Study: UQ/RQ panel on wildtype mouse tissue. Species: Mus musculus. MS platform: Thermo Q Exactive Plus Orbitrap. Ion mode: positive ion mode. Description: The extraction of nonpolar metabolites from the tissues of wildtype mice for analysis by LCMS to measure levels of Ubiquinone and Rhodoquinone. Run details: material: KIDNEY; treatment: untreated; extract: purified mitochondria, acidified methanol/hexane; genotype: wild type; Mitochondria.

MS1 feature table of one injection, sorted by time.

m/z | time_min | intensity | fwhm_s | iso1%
891.603 | 1.48 | 4.2e4 | 1 | -
822.480 | 1.48 | 6.0e4 | 2 | -
861.534 | 1.48 | 4.8e4 | 11 | -
802.568 | 1.49 | 9.6e4 | 63 | -
864.593 | 1.49 | 7.3e4 | 1 | -
943.486 | 1.49 | 5.0e4 | 5 | -
757.547 | 1.49 | 4.3e4 | 1 | -
692.542 | 1.49 | 4.4e4 | 13 | -
942.485 | 1.49 | 4.5e4 | 2 | -
866.452 | 1.50 | 4.4e4 | 3 | -
864.601 | 1.50 | 6.4e4 | 3 | 77
816.717 | 1.50 | 8.1e4 | 3 | -
762.534 | 1.50 | 5.2e4 | 2 | -
797.590 | 1.50 | 5.3e4 | 1 | -
845.564 | 1.50 | 3.9e4 | 1 | -
859.536 | 1.51 | 8.2e4 | 2 | -
882.502 | 1.51 | 5.5e4 | 3 | -
762.505 | 1.51 | 5.3e4 | 1 | -
924.736 | 1.51 | 5.5e4 | 23 | -
853.521 | 1.51 | 4.9e4 | 1 | -
903.586 | 1.51 | 4.1e4 | 4 | -
792.896 | 1.52 | 6.1e4 | 8 | -
878.577 | 1.52 | 5.1e4 | 1 | -
931.593 | 1.52 | 4.6e4 | 1 | -
822.478 | 1.52 | 5.8e4 | 21 | -
927.528 | 1.53 | 3.9e4 | 2 | -
853.547 | 1.53 | 5.3e4 | 2 | -
833.584 | 1.53 | 5.9e4 | 8 | -
757.548 | 1.53 | 5.3e4 | 2 | -
850.488 | 1.53 | 4.3e4 | 4 | 54
861.546 | 1.53 | 4.2e4 | 2 | -
864.597 | 1.54 | 7.5e4 | 21 | -
935.535 | 1.54 | 4.4e4 | 5 | -
857.576 | 1.54 | 1.0e5 | 11 | -
903.576 | 1.54 | 4.3e4 | 4 | -
816.708 | 1.55 | 8.3e4 | 2 | -
903.588 | 1.55 | 3.9e4 | 1 | -
757.569 | 1.55 | 4.4e4 | 4 | -
731.591 | 1.56 | 6.1e4 | 1 | -
927.518 | 1.56 | 4.3e4 | 4 | -
832.246 | 1.56 | 5.3e4 | 10 | -
944.499 | 1.56 | 4.0e4 | 8 | 61
757.549 | 1.56 | 4.9e4 | 1 | -
882.479 | 1.57 | 5.8e4 | 5 | -
853.545 | 1.57 | 4.7e4 | 1 | -
852.518 | 1.57 | 9.1e4 | 2 | -
959.537 | 1.58 | 5.2e4 | 36 | -
866.451 | 1.58 | 4.2e4 | 5 | -
908.617 | 1.58 | 8.7e4 | 4 | -
927.748 | 1.58 | 6.2e4 | 13 | -
853.524 | 1.58 | 4.7e4 | 1 | -
816.720 | 1.58 | 7.7e4 | 12 | -
903.572 | 1.58 | 4.1e4 | 1 | -
762.532 | 1.59 | 4.8e4 | 2 | -
731.595 | 1.59 | 7.7e4 | 1 | -
883.525 | 1.59 | 7.9e4 | 16 | -
869.469 | 1.59 | 5.0e4 | 4 | -
935.534 | 1.59 | 4.7e4 | 1 | -
852.521 | 1.60 | 9.8e4 | 3 | -
882.502 | 1.60 | 5.2e4 | 1 | -
762.506 | 1.60 | 4.4e4 | 1 | -
787.545 | 1.60 | 3.9e4 | 2 | -
950.537 | 1.60 | 3.9e4 | 17 | -
878.574 | 1.60 | 4.4e4 | 1 | -
931.602 | 1.60 | 4.2e4 | 3 | -
787.537 | 1.60 | 4.2e4 | 4 | -
891.605 | 1.61 | 4.7e4 | 17 | -
958.529 | 1.61 | 5.1e4 | 6 | -
877.547 | 1.62 | 5.0e4 | 9 | -
850.497 | 1.62 | 4.4e4 | 2 | -
894.528 | 1.62 | 4.3e4 | 5 | -
853.523 | 1.62 | 5.4e4 | 2 | -
721.558 | 1.62 | 4.7e4 | 27 | -
738.533 | 1.62 | 4.3e4 | 26 | -
935.536 | 1.62 | 4.6e4 | 9 | -
942.478 | 1.63 | 4.6e4 | 31 | -
853.539 | 1.63 | 5.5e4 | 4 | -
757.569 | 1.63 | 5.2e4 | 2 | -
731.595 | 1.63 | 7.3e4 | 6 | -
878.579 | 1.64 | 4.7e4 | 4 | -
865.601 | 1.64 | 4.2e4 | 2 | -
861.546 | 1.64 | 4.6e4 | 2 | -
908.617 | 1.64 | 8.5e4 | 4 | -
605.544 | 1.64 | 7.2e4 | 99 | -
931.598 | 1.64 | 4.3e4 | 1 | -
803.560 | 1.65 | 4.0e4 | 1 | -
825.472 | 1.65 | 4.7e4 | 4 | -
861.536 | 1.66 | 4.8e4 | 1 | -
762.509 | 1.67 | 5.4e4 | 3 | -
845.555 | 1.67 | 4.2e4 | 2 | 74
844.480 | 1.67 | 4.0e4 | 2 | -
850.483 | 1.67 | 5.0e4 | 7 | 43
894.518 | 1.67 | 4.8e4 | 2 | -
826.490 | 1.67 | 4.0e4 | 2 | -
861.555 | 1.67 | 5.7e4 | 2 | -
825.468 | 1.68 | 5.6e4 | 3 | -
903.584 | 1.68 | 5.4e4 | 6 | -
860.522 | 1.68 | 7.9e4 | 6 | -
866.452 | 1.68 | 4.7e4 | 3 | -
845.564 | 1.68 | 4.0e4 | 2 | -
